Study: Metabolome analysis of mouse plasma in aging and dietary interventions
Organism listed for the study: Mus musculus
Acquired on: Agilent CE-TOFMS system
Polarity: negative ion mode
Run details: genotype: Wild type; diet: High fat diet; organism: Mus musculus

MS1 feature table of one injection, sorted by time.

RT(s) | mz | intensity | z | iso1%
1070 | 59.959 | 7.5e3 | - | -
1070 | 121.598 | 1.7e3 | - | -
1070 | 60.265 | 5.8e3 | - | -
1071 | 60.116 | 8.5e3 | - | -
1071 | 92.191 | 5.1e3 | - | -
1071 | 77.022 | 1.6e3 | - | -
1072 | 121.175 | 2.4e3 | - | -
1073 | 62.028 | 2.7e3 | - | -
1074 | 60.772 | 2.8e3 | - | -
1074 | 89.024 | 1.8e3 | - | -
1075 | 191.054 | 1.5e3 | - | -
1076 | 58.794 | 4.2e3 | - | -
1076 | 682.021 | 2.0e3 | - | -
1076 | 61.254 | 2.2e3 | - | -
1077 | 60.401 | 4.6e3 | - | -
1077 | 194.989 | 2.2e3 | - | -
1077 | 118.312 | 1.9e3 | - | -
1078 | 120.696 | 3.3e3 | - | -
1078 | 120.907 | 2.7e3 | - | -
1078 | 118.926 | 1.9e3 | - | -
1078 | 121.740 | 1.5e3 | - | -
1078 | 61.783 | 1.4e3 | - | -
1078 | 92.565 | 1.8e3 | - | -
1078 | 61.637 | 1.7e3 | - | -
1079 | 94.015 | 4.6e3 | - | -
1079 | 61.454 | 1.8e3 | - | -
1079 | 121.913 | 1.4e3 | - | -
1080 | 92.133 | 9.8e3 | - | -
1080 | 92.172 | 5.5e3 | - | -
1080 | 58.972 | 4.4e3 | - | -
1082 | 96.973 | 1.8e3 | - | -
1083 | 59.742 | 1.1e4 | - | -
1083 | 60.238 | 5.9e3 | - | -
1083 | 118.749 | 1.6e3 | - | -
1084 | 61.345 | 1.9e3 | - | -
1084 | 157.126 | 1.4e3 | - | -
1084 | 60.954 | 2.5e3 | - | -
1084 | 61.317 | 2.1e3 | - | -
1084 | 123.989 | 2.0e3 | - | -
1084 | 118.869 | 1.7e3 | - | -
1084 | 61.938 | 1.4e3 | - | -
1085 | 60.414 | 4.5e3 | - | -
1085 | 118.059 | 1.8e3 | - | -
1085 | 121.535 | 1.8e3 | - | -
1085 | 121.496 | 1.7e3 | - | -
1086 | 119.745 | 1.0e4 | - | -
1086 | 58.477 | 1.9e3 | - | -
1087 | 61.491 | 1.8e3 | - | -
1088 | 61.090 | 3.1e3 | - | -
1088 | 60.827 | 2.7e3 | - | -
1088 | 65.999 | 1.5e3 | - | -
1088 | 120.280 | 5.6e3 | - | -
1089 | 119.898 | 7.5e3 | - | -
1089 | 60.627 | 3.5e3 | - | -
1089 | 62.031 | 2.4e3 | - | -
1089 | 94.991 | 1.8e3 | - | -
1090 | 92.190 | 4.6e3 | - | -
1090 | 194.988 | 2.0e3 | - | -
1090 | 58.776 | 4.2e3 | - | -
1090 | 120.447 | 4.2e3 | - | -
1090 | 77.996 | 3.8e3 | - | -
1091 | 121.586 | 1.6e3 | - | -
1092 | 122.041 | 2.6e3 | - | -
1092 | 61.454 | 1.8e3 | - | -
1092 | 121.148 | 3.0e3 | - | -
1092 | 61.664 | 1.6e3 | - | -
1093 | 60.166 | 7.0e3 | - | -
1094 | 60.121 | 8.9e3 | - | -
1094 | 60.963 | 2.4e3 | - | -
1094 | 61.860 | 1.5e3 | - | -
1094 | 120.383 | 4.5e3 | - | -
1094 | 92.313 | 3.2e3 | - | -
1094 | 118.426 | 1.9e3 | - | -
1095 | 92.447 | 2.1e3 | - | -
1095 | 77.022 | 1.8e3 | - | -
1096 | 120.173 | 7.3e3 | - | -
1096 | 61.572 | 1.6e3 | - | -
1096 | 60.148 | 7.3e3 | - | -
1096 | 77.999 | 3.7e3 | - | -
1098 | 121.271 | 2.2e3 | - | -
1098 | 118.299 | 2.1e3 | - | -
1098 | 118.400 | 2.0e3 | - | -
1098 | 118.933 | 1.7e3 | - | -
1099 | 77.996 | 3.7e3 | - | -
1099 | 60.926 | 2.6e3 | - | -
1099 | 118.432 | 2.1e3 | - | -
1099 | 124.035 | 2.0e3 | - | -
1100 | 118.540 | 1.8e3 | - | -
1100 | 59.782 | 1.1e4 | - | -
1100 | 60.944 | 2.5e3 | - | -
1100 | 194.988 | 1.9e3 | - | -
1100 | 121.617 | 1.7e3 | - | -
1101 | 58.941 | 4.7e3 | - | -
1101 | 60.437 | 4.3e3 | - | -
1101 | 94.018 | 4.1e3 | - | -
1102 | 119.904 | 7.4e3 | - | -
1102 | 91.037 | 1.8e3 | - | -
1102 | 61.582 | 1.6e3 | - | -
1102 | 150.048 | 1.4e3 | - | -
1102 | 119.974 | 6.5e3 | - | -
